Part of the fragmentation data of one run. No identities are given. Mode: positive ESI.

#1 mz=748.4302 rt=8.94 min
(748.463, 100)

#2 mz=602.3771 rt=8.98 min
(140.980, 58)
(170.022, 100)
(214.073, 66)
(245.128, 65)
(259.017, 60)
(267.109, 85)
(273.184, 59)
(279.150, 64)
(341.184, 57)
(600.397, 74)

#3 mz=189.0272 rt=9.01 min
(130.061, 10)
(132.946, 8)
(133.011, 96)
(149.046, 25)
(151.022, 100)
(152.025, 8)
(167.053, 35)
(169.034, 74)
(170.037, 18)
(172.036, 14)

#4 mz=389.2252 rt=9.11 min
(112.073, 14)
(132.043, 25)
(160.037, 20)
(174.054, 14)
(201.100, 27)
(222.182, 66)
(224.198, 100)
(286.176, 15)
(343.235, 15)
(371.231, 23)

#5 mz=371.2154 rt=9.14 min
(112.073, 23)
(132.042, 38)
(158.056, 13)
(201.101, 24)
(222.182, 41)
(224.199, 100)
(225.205, 30)
(229.095, 13)
(243.111, 18)
(342.204, 18)

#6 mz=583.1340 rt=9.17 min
(170.019, 100)
(171.024, 20)
(208.210, 4)
(263.084, 4)
(303.072, 29)
(304.078, 5)
(305.070, 4)
(371.231, 5)
(372.230, 3)
(558.011, 3)

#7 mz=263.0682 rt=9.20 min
(190.064, 31)
(215.078, 14)
(217.073, 100)
(218.078, 34)
(219.087, 31)
(220.072, 16)
(235.084, 12)
(245.066, 44)
(246.092, 38)
(249.066, 10)

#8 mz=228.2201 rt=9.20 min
(110.092, 10)
(138.129, 11)
(155.141, 10)
(168.143, 9)
(208.205, 100)
(209.206, 21)
(210.218, 14)
(211.204, 65)
(212.198, 9)
(220.075, 10)

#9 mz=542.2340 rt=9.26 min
(307.151, 18)
(320.156, 21)
(334.172, 22)
(378.186, 20)
(378.218, 16)
(389.214, 70)
(405.209, 39)
(406.217, 100)
(407.219, 27)
(423.222, 56)

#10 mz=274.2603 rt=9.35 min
(102.090, 17)
(106.085, 31)
(122.084, 5)
(155.069, 5)
(175.109, 4)
(212.236, 5)
(212.945, 4)
(230.247, 14)
(256.262, 100)
(257.268, 24)

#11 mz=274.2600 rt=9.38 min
(106.085, 57)
(136.014, 27)
(173.107, 25)
(184.106, 25)
(212.238, 36)
(230.245, 37)
(251.211, 22)
(256.261, 100)
(257.267, 25)
(261.032, 22)

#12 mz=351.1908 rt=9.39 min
(175.116, 10)
(193.015, 10)
(193.177, 11)
(211.027, 9)
(222.111, 13)
(242.083, 8)
(253.129, 9)
(263.161, 8)
(268.115, 16)
(349.262, 100)

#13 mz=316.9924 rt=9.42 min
(107.050, 5)
(200.106, 6)
(237.013, 5)
(238.021, 6)
(271.006, 5)
(314.246, 73)
(315.249, 100)

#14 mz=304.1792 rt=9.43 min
(110.095, 6)
(207.174, 4)
(222.220, 100)
(223.222, 19)
(224.198, 4)

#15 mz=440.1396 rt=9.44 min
(182.050, 20)
(231.068, 19)
(248.094, 100)
(249.099, 11)
(251.162, 10)
(294.242, 36)
(295.246, 9)
(307.232, 12)
(308.115, 91)
(309.120, 17)

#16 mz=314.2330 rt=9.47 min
(107.042, 70)
(119.916, 69)
(136.062, 76)
(152.960, 67)
(193.083, 99)
(202.125, 100)
(209.213, 82)
(224.083, 69)
(227.146, 72)
(234.223, 83)

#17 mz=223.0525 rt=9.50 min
(190.998, 63)
(192.002, 7)
(192.995, 10)
(196.204, 12)
(207.031, 100)
(208.032, 28)
(208.985, 6)
(209.012, 30)
(210.007, 16)
(211.004, 9)

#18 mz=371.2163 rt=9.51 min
(112.074, 16)
(132.044, 19)
(201.100, 17)
(222.183, 36)
(222.220, 67)
(223.186, 10)
(223.221, 14)
(224.199, 76)
(353.258, 100)
(354.259, 26)

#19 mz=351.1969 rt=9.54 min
(106.062, 21)
(195.093, 35)
(224.093, 27)
(225.098, 36)
(235.084, 31)
(248.083, 22)
(283.127, 25)
(327.114, 21)
(335.211, 31)
(349.210, 100)

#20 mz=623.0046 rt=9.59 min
(331.952, 11)
(393.971, 17)
(413.977, 14)
(415.973, 14)
(455.988, 20)
(475.997, 22)
(477.989, 40)
(540.004, 100)
(541.009, 12)
(558.016, 29)

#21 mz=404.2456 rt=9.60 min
(132.043, 6)
(136.059, 100)
(160.035, 5)
(164.094, 7)
(236.199, 18)
(237.201, 4)
(238.215, 27)
(278.159, 5)
(385.246, 7)
(386.251, 6)

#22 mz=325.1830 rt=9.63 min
(168.080, 4)
(187.068, 4)
(193.088, 3)
(209.108, 4)
(223.122, 10)
(224.125, 8)
(225.133, 4)
(294.215, 3)
(299.261, 3)
(323.246, 100)

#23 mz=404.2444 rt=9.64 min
(132.044, 31)
(136.059, 100)
(137.063, 21)
(160.035, 40)
(164.090, 39)
(201.104, 24)
(236.198, 45)
(238.219, 99)
(357.253, 27)
(385.246, 30)

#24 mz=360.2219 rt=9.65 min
(136.058, 100)
(137.062, 13)
(153.124, 21)
(174.080, 5)
(192.089, 5)
(202.102, 4)
(207.177, 6)
(218.058, 5)
(358.226, 5)
(358.272, 11)

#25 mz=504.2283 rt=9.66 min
(158.060, 76)
(199.084, 16)
(224.201, 17)
(225.101, 33)
(242.153, 100)
(243.155, 20)
(245.092, 16)
(339.207, 23)
(368.200, 18)
(444.348, 21)

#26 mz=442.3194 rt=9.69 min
(117.093, 48)
(201.100, 61)
(285.190, 34)
(294.240, 52)
(351.240, 57)
(408.274, 25)
(424.270, 100)
(425.276, 67)
(440.233, 48)
(440.347, 35)

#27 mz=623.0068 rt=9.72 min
(331.953, 12)
(393.969, 19)
(413.976, 13)
(415.973, 13)
(455.986, 14)
(475.992, 24)
(477.987, 36)
(540.005, 100)
(541.006, 12)
(558.018, 29)

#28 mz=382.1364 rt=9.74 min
(182.048, 100)
(183.047, 11)
(184.044, 3)
(194.047, 31)
(201.099, 3)
(236.202, 5)
(238.212, 8)
(250.109, 78)
(251.113, 11)

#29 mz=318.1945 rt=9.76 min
(110.095, 6)
(211.203, 18)
(212.206, 4)
(236.235, 100)
(237.238, 18)

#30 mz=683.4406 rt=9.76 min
(351.212, 41)
(352.219, 10)
(353.228, 100)
(354.231, 15)
(355.232, 3)

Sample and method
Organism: Pseudoalteromonas sp.
MS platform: maXis
Strain: CO302Y
Extract: ethyl acetate
Treatment: monoculture (no partner)
Medium: M1 agar
Data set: Pseudoalteromonas sp. genome mining.
